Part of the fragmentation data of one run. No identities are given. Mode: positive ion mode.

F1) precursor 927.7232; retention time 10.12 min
strong (>30%): 927.7230
medium (5-30%): 349.1924 802.5455 146.9803 782.5772 619.4650 858.5938 671.4699 184.0751 743.4431 350.2036 802.4675 643.4519 803.5515 803.4949 599.4944 676.5420 184.0582 744.4875 676.4940 744.4424 643.3878 859.5580 675.5187 353.2254 790.5335 858.6487
weak (<5%): 577.5190

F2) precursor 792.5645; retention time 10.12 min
strong (>30%): 184.0722
medium (5-30%): 782.5732 146.9838 185.0769 212.1050 723.4879 783.5718 782.5098 724.4908 743.4394 788.6323 599.4799 619.4686 784.5755 789.6432 649.5123
weak (<5%): 607.4619 186.0738 164.9761 212.0815 788.5524 213.1107

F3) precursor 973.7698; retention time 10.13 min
strong (>30%): 973.7720 782.5589
medium (5-30%): 833.5909 146.9821 650.5023 783.5571 723.4725 264.2680 970.7983 802.5303 689.5115 651.5235 774.4948 395.2284 834.5916 599.5107 833.5474 939.7513 832.5457 367.1825 775.5231 743.4580 773.5134 724.4840 841.5412 969.7178 803.5226 784.5692

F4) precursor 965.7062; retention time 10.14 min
strong (>30%): 963.7066 965.7081 832.5889 961.7918
medium (5-30%): 146.9814 773.5105 649.5161 962.8025 385.1687 782.5694 963.5507 960.7999 928.7326 833.5982 349.1975 828.5461 927.7309 828.4980 833.5486 679.4279 650.5276 386.1791 802.5246 782.5129 962.7463 963.8237 619.4516 960.7460

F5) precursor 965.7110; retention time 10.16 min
strong (>30%): 963.7065 965.7023 832.5691
medium (5-30%): 961.7997 649.5170 833.5868 927.7202 962.8019 385.1748 773.4643 782.5359 146.9830 963.5545 782.5742 828.5474 349.1960 769.4736 645.4869 146.9652 960.7978 650.5197 226.9321 783.5673 960.7466 802.5352 770.4684 928.7430 774.5096

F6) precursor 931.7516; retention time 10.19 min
strong (>30%): 931.7600 928.7345 929.7252 927.7341
medium (5-30%): 349.1958 928.6582 782.5574 783.5707 619.4766 146.9789 353.2285 723.4701 803.5455 929.6553 184.0783 675.5193 349.1480 833.6057 647.4642 648.4805 354.2335 724.4873 597.4818 649.5018 620.4705 750.5139 773.5197 808.5798

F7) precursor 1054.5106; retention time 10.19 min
strong (>30%): 782.5660 783.5636
medium (5-30%): 723.4809 146.9823 724.4990 599.4948 780.5529 850.5529 577.4982 784.5638 799.5363 782.3366 782.3866 802.5373 600.4810
weak (<5%): 783.4119 803.4945 803.5360 743.4711 619.4469 811.6467

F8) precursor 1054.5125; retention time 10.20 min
strong (>30%): 782.5695 783.5655
medium (5-30%): 723.5039 146.9809 784.5635 599.5057 577.5161 724.4945 850.5605 782.3956 802.5043 832.5888 723.3885 832.5448 780.5482 600.4744
weak (<5%): 744.4700 725.4795 781.5369 619.4598 783.4282

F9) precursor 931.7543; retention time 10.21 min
strong (>30%): 931.7568 928.7369
medium (5-30%): 929.7227 927.7184 782.5712 783.5580 353.2220 599.4902 802.5353 146.9745 803.5328 723.4859 671.4999 833.6022 808.5919 184.0724 675.5186 598.4890 350.1880 226.9488 649.5255 773.5179 894.5499 619.4571 603.5219 832.5829
weak (<5%): 804.5284 743.4604

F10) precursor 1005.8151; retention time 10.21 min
strong (>30%): 1005.8143 802.5349 1002.7927 1004.2428 1001.7864 1003.2576
medium (5-30%): 803.5455 782.5616 146.9791 1003.8176 619.4662 743.4579 783.5776 723.4857 810.5939 804.5335 1004.1412 184.0701 1003.7086 744.4755 783.5096 619.4008 743.3545 649.5178 599.4753 749.4863 620.4776 808.5815

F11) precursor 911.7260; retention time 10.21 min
strong (>30%): 911.7313 146.9795
medium (5-30%): 782.5667 783.5675 724.4916 613.4767 321.2305 333.2016 599.5018 341.2956 615.5120 184.0644 832.5811 782.4854 723.5104 600.5021 615.4818 655.4780 656.5093 784.5930 909.6995 649.4942 161.0990 783.4713 783.5099 319.2325 599.4647 597.4783

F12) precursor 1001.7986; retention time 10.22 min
strong (>30%): 802.5325 619.4698 782.5621 743.4691 146.9826 832.5835 783.5666 723.4871 810.5725
medium (5-30%): 599.4641 998.7635 808.5541 803.5219 371.1077 784.5731 997.7808 184.0623 649.5078 997.6917 773.5103 717.5410 721.5602 603.5350 621.4567 833.5979 743.4109 355.0796 931.7496

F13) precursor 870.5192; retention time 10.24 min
strong (>30%): 802.5364 619.4680 146.9783 743.4561 803.5294 620.4776 744.4577
medium (5-30%): 804.5477 597.4763 743.3246 313.2731 599.5022 803.4082 620.3993 621.4728 867.7496 802.2875 184.0792 598.5063 413.2477 745.4584
weak (<5%): 782.5684 810.5671 226.9413 866.7876 743.2794 809.5358 188.0040

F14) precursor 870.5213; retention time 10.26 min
strong (>30%): 802.5377 619.4678 146.9816 743.4667 803.5435 620.4727
medium (5-30%): 744.4715 803.4957 743.4069 804.5472 597.4825 743.3266 802.4190 802.3705 783.5734 487.2382 599.4855 745.4543 867.7724 621.4537 620.3704 598.4661 184.0763 599.3600 158.9638 313.2689 622.4727
weak (<5%): 782.5746

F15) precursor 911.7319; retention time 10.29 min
strong (>30%): 911.7332
medium (5-30%): 146.9844 783.5645 782.5728 832.5837 782.5317 319.2312 600.4330 723.5037 226.9559 613.4769 615.5045 724.4909 600.4899 655.5054 158.9649 599.4828 597.4805 577.5115 784.5529 909.6622 615.4544 657.5256 778.5193 783.4733 784.4935 779.4909 579.5230

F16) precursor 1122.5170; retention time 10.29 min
strong (>30%): 782.5634 783.5728
medium (5-30%): 850.5652 802.5301 146.9805 832.5778 808.5889 784.4854 724.4821 784.5747 599.4775 851.5332 803.5673 723.4086 780.5599 723.4689 724.5262
weak (<5%): 782.3895 810.5394 832.5381 810.5930 781.5550 785.5368 773.5236 833.5737

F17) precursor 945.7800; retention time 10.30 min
strong (>30%): 945.7730 146.9800 913.7525 808.5817
medium (5-30%): 810.5809 782.5493 810.5204 626.5219 811.5981 627.5270 750.5100 749.4738 808.4609 615.5018 832.5819 749.5143 783.5782 164.9946 647.5262 689.5269 809.5899 812.6406 751.5391 226.9544 625.5181 914.7335 649.4968 809.5372

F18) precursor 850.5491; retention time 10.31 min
strong (>30%): 782.5626 146.9802 723.4905 783.5653 599.5010
medium (5-30%): 724.4890 600.4990 577.5112 784.5630 578.5221 467.2545 725.5005 784.4926 782.3973
weak (<5%): 100.1140 780.5370 601.5115 579.5128 599.3713 783.3768 785.5590

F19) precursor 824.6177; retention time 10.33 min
strong (>30%): 100.1110 146.9805 645.4745
medium (5-30%): 645.4130 769.4919 184.0714 101.1094 824.6182 623.4886 226.9537 645.3752 769.4440 623.5317 646.4595 650.5211 782.5737 623.4430 641.5354 339.2729 620.5020 467.2378 624.5123 686.6024 573.4943 97.1024 162.9535 196.0307 625.5069

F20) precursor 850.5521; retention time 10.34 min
strong (>30%): 782.5627 146.9810 723.4928 599.5011 783.5682
medium (5-30%): 577.5146 600.5035 724.4906 784.5566 578.5206 599.4195 601.4920 780.5578
weak (<5%): 467.2401 164.9927

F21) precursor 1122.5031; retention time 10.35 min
strong (>30%): 782.5599 783.5709
medium (5-30%): 723.4974 850.5522 784.5789 146.9800 802.5441 803.5477 724.4888 833.5918 782.4371 851.5642 832.5751 782.3886 900.5526 226.9507 810.5999 599.5015 809.6108 226.9274 158.9614 785.5871 577.5204 724.4402 803.5007
weak (<5%): 808.5868 725.4647 850.4496

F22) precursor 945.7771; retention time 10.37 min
strong (>30%): 945.7784
medium (5-30%): 146.9811 615.5013 689.5340 810.5806 808.5880 353.2697
weak (<5%): 615.4747 913.7553 647.5190 226.9578 782.5518 690.5491 809.5724 749.5250 627.5320 811.5959 783.5740 751.5302 625.5067 648.5207 943.7942 914.7660 626.5211 648.4655 616.4959 321.2199 832.5679

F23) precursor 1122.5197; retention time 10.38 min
strong (>30%): 782.5652 783.5770
medium (5-30%): 784.5722 850.5597 832.5942 851.5568 724.4979 723.4916 782.4353 832.5406 802.5294 833.6125 723.4125 599.5205 852.5706 744.4738 599.4782 810.5992 783.4519 577.5102 850.4747 184.0735 226.9490
weak (<5%): 803.4812 828.5934 780.5769 858.6054

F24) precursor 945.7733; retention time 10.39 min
strong (>30%): 945.7750
medium (5-30%): 146.9816 647.5214 808.5851 615.4932
weak (<5%): 353.2535 689.5272 648.5285 810.6010 913.7563 749.5089 690.5377 809.5823 782.5552 811.5983 750.5272 832.5932 627.5347 626.5276 647.4553 616.5152 625.5190 723.4819 750.4743 914.7535 751.5181 200.9528 354.2873

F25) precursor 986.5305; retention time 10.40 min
strong (>30%): 782.5666 783.5683 723.4986
medium (5-30%): 599.4987 146.9816 724.5001 784.5855 984.7925 983.7933 850.5481 600.5114 780.5393 577.5081 784.5021 600.4735 367.2467 802.5604
weak (<5%): 578.5283 744.4637 802.5116 783.3712 858.6094 689.5320

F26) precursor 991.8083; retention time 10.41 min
strong (>30%): 991.8195 988.7803 987.7904 783.5750
medium (5-30%): 989.7864 782.5389 782.5728 784.5536 724.4961 367.2459 784.4890 146.9825 783.5040 832.5823 802.5427 723.5079 599.4997 988.6081 619.4979 808.5851 601.5268 989.6500 725.5195 785.5936 743.4424 808.4780 676.5188 955.7512

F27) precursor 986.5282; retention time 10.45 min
strong (>30%): 782.5668 783.5672
medium (5-30%): 723.5011 146.9801 599.4916 724.4966 784.5765 600.5120 850.5455 367.2515 984.7823 577.5137 780.5406 983.7958 802.5348

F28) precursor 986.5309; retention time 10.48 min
strong (>30%): 782.5659 783.5706 782.4980
medium (5-30%): 723.4954 146.9812 724.4942 784.5696 599.5067 600.5105 850.5517 577.5099 780.5599 984.8132 226.9534 983.8102 783.4320 725.5185 367.2468 984.7347
weak (<5%): 723.3917 983.7679 851.5561 802.5477 782.4009 832.5754 600.4729 367.2142

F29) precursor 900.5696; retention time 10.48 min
strong (>30%): 649.5186 832.5869 146.9810 773.5067 833.5866 650.5181 774.5171
medium (5-30%): 627.5267 834.5883 184.0685 775.5126 651.5162 782.5672 226.9544 834.5339 829.5510 164.9946 723.4811 828.5457 835.6057 897.7701 628.5284 770.4956 645.4640 784.5470 896.7590 769.4943 836.6090

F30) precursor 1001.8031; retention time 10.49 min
strong (>30%): 1001.8003 782.5543 802.5459
medium (5-30%): 146.9831 743.4634 803.5372 783.5682 832.5947 723.4869 782.4886 999.7963 931.7443 808.5557 619.4582 621.4716 703.5377 599.5021 600.5105 744.4578 200.9518 782.4385 809.5984 850.5383 749.5045 810.6253 998.7225 625.5091 810.5811

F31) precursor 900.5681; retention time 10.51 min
strong (>30%): 832.5843 649.5142 773.5109 833.5851 146.9809 650.5157 774.5079
medium (5-30%): 773.4589 834.5798 832.4954 828.5649 627.5316 897.7996 782.5724 770.5038 341.3004 489.2333 775.5060 651.5349 829.5800 771.5029 650.4164 184.0727 645.4459 773.3087 769.4956 649.3516 226.9377

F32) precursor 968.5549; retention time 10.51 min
strong (>30%): 832.5875 146.9804 833.5865 649.5085 773.5157 965.6945
medium (5-30%): 774.5222 782.5635 650.5189 964.7106 828.5557 723.5045 834.5898 783.5504 964.7634 966.6285 810.5844 646.4800 651.4971 645.4908 829.5975 627.4940 966.7098 802.5611 628.5366 387.1583 627.5364 646.4202

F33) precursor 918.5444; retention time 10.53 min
strong (>30%): 782.5697 146.9815 723.4915 783.5716 599.4932
medium (5-30%): 724.4985 577.5272 724.4736 600.5035 784.5731 782.4384 578.5179 783.4567 164.9934 725.5176 723.3810
weak (<5%): 784.4962 780.5553

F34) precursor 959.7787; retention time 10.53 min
strong (>30%): 959.7755
medium (5-30%): 957.7799 782.5800 226.9474 146.9803 675.4814 381.2203 723.4741 413.3044 578.5181 833.5850 956.7220 832.5928 649.5321 783.5667
weak (<5%): 184.0676 676.4607 802.5272 773.5201 784.5717 644.5439 828.5609 810.5493 645.4568 158.9641 413.2495 640.5704 782.4826

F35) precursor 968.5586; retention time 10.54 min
strong (>30%): 832.5799 649.5102 833.5972 773.5167 146.9821
medium (5-30%): 965.7054 774.5205 829.5583 650.5207 782.5724 834.5491 964.7258 645.4601 832.4789 723.4755 645.5010 146.9537 769.4775 362.9312 774.4677 966.7129 651.5249 828.5118 226.9523 775.5319 646.5040 802.5300 803.5121

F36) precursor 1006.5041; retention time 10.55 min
strong (>30%): 802.5387 743.4633 803.5500 1002.8011 782.5693 803.5090
medium (5-30%): 744.4705 619.4722 783.5712 723.4757 1001.7898 1003.8229 413.2680 804.5439 577.5110 599.4962 226.9486 832.6031 1004.8130 745.4545 743.3970 1003.7697 619.4167 805.5672 808.5988 620.4883 804.5028 832.5573

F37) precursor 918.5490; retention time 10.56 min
strong (>30%): 782.5641 783.5692 146.9818 723.4947 599.5027
medium (5-30%): 724.4974 577.5124 600.5012 723.4233 784.5737 578.5193 599.3873 184.0746 600.4215
weak (<5%): 780.5332 601.4968 725.5039

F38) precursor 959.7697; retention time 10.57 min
strong (>30%): 959.7799
medium (5-30%): 184.0754 146.9841 957.7801 782.5630 828.5264 956.7656 957.7249 226.9494 723.4960 675.5079 773.5095 832.5493 650.5151 676.4781 349.2049 294.9385 783.5803 649.5057 802.5141 803.5075 955.7675 808.5895 833.5865 619.4664 769.4630 956.6052 769.5216

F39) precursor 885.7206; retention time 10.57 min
strong (>30%): 885.7209 335.2206
medium (5-30%): 629.4764 146.9820 782.5553 336.2003 226.9454 630.4822 599.4994
weak (<5%): 200.9582 882.7534 783.5906 577.5110 218.9242 600.5111 724.5007 239.1183 629.4199 883.7771 270.9714 881.7524 783.5371 101.0452 631.4909 802.5228 645.4587 588.5009 784.5654

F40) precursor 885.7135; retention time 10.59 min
strong (>30%): 885.7135 335.2159
medium (5-30%): 782.5540 629.4787 226.9485 184.0727 783.5764
weak (<5%): 630.4655 881.7756 336.2182 882.7772 883.7670 631.4701 551.4816 784.5775 158.9664 619.4409 146.9822 882.7188 578.5255 829.5439 828.5649 769.4706 597.4665 599.5240 616.5624 724.4921 883.7086

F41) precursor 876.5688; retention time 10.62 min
strong (>30%): 146.9814 808.5833 810.5919 625.5130 808.5289
medium (5-30%): 749.5056 809.5762 751.4889 184.0760 750.5110 603.5259 627.5391 164.9968 226.9559 806.5576 749.4294 625.4579 810.4959 752.5232 622.4871 627.5047 750.4723 604.5522 467.2509 804.5652 621.4841 811.6023 782.5626

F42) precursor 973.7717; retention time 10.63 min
strong (>30%): 973.7684
medium (5-30%): 782.5629 395.2350 587.5416 833.5676 226.9527 146.9844 971.7853 619.4717 834.5959 783.5696 782.4595 226.9353 808.5943 803.5628 802.5453 723.4489 832.5514 650.5065 651.5250 649.4872 724.4731 723.4919 743.4385 184.0585 616.5927 430.9122 718.5352

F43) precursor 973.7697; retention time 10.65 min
strong (>30%): 973.7697 782.5707 226.9439
medium (5-30%): 146.9819 833.5877 782.5241 971.7937 783.5418 723.5089 395.2315 834.6105 362.9352 650.5059 430.9097 802.5327 184.0776 587.5513 600.5074 396.2398 774.4962 832.5638 970.7556 808.5461 649.4799 723.4558 724.4725 689.5061 969.7056

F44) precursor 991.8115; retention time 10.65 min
strong (>30%): 991.8171 783.5768 146.9804
medium (5-30%): 782.5621 784.5755 988.8005 802.5332 988.7615 724.4843 600.5058 723.5067 797.5031 858.6205 987.7864 723.4708 724.3988 989.7504 647.5264 804.5236 832.5877 601.4850 989.8055 783.4988 773.3729 743.4419 367.2401 380.9691 988.6533

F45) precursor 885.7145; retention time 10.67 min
strong (>30%): 885.7133 335.2169
medium (5-30%): 629.4667 336.2198
weak (<5%): 630.4786 782.5676 146.9827 723.4936 783.5821 802.5363 599.5056 226.9433 883.7704 158.9639 337.2275

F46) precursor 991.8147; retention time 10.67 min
strong (>30%): 991.8161 782.5768
medium (5-30%): 783.5720 784.5717 724.4905 146.9824 988.7946 783.5004 601.5243 790.5328 600.4898 784.5126 413.2530 802.5249 619.4271 987.7501 650.5254 810.5874 675.5262 987.7938 725.5016 599.4927 988.6187 989.8060 723.4916 430.8883 853.5921 989.7709

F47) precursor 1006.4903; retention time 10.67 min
strong (>30%): 802.5284 803.5276 619.4674 743.4579 782.5549
medium (5-30%): 146.9776 832.5746 1002.7861 1001.7932 783.5551 616.5613 1003.7948 804.5524 744.4768 617.5548 810.5876 784.5833 362.9162 1004.8010 1001.7302 808.5569 413.2573 1002.7111 620.4689 803.4474 226.9453 773.4806 782.4956

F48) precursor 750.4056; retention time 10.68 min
strong (>30%): 709.3759 711.3779 710.3782 413.2648
medium (5-30%): 184.0703 226.9513 616.5617 712.3699 616.5230 146.9703 710.2675 569.4495 617.5178 414.2737 200.9532 617.5764 158.9617
weak (<5%): 713.3564 712.3090 748.5237

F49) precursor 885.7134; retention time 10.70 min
strong (>30%): 885.7137 335.2173
medium (5-30%): 629.4785 630.4756
weak (<5%): 782.5286 336.2279 782.5666 599.5127 226.9477 551.4980 146.9793 883.7528 881.7450 600.4922 783.5613 631.4780 629.2950 723.4894

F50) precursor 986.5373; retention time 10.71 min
strong (>30%): 782.5654 783.5688
medium (5-30%): 723.4893 146.9839 724.4936 599.5008 784.5549 782.4418 577.5234 802.5345 850.5591 600.5062 983.8044 784.4731
weak (<5%): 783.4173 984.7798 725.5043 832.5838 723.3877 599.4214 780.5556

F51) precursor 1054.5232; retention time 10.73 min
strong (>30%): 782.5656 783.5728
medium (5-30%): 723.5074 599.4987 146.9810 832.5851 724.4884 226.9496 784.5756 803.5564 802.5438 577.5164
weak (<5%): 599.4410 782.3903 850.4833 851.5219 833.5891 810.5912

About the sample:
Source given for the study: animalia
MS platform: maXis
Preparation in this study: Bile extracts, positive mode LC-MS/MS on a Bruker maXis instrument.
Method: positive mode LC-MS/MS, maXis
Material: bile
Title: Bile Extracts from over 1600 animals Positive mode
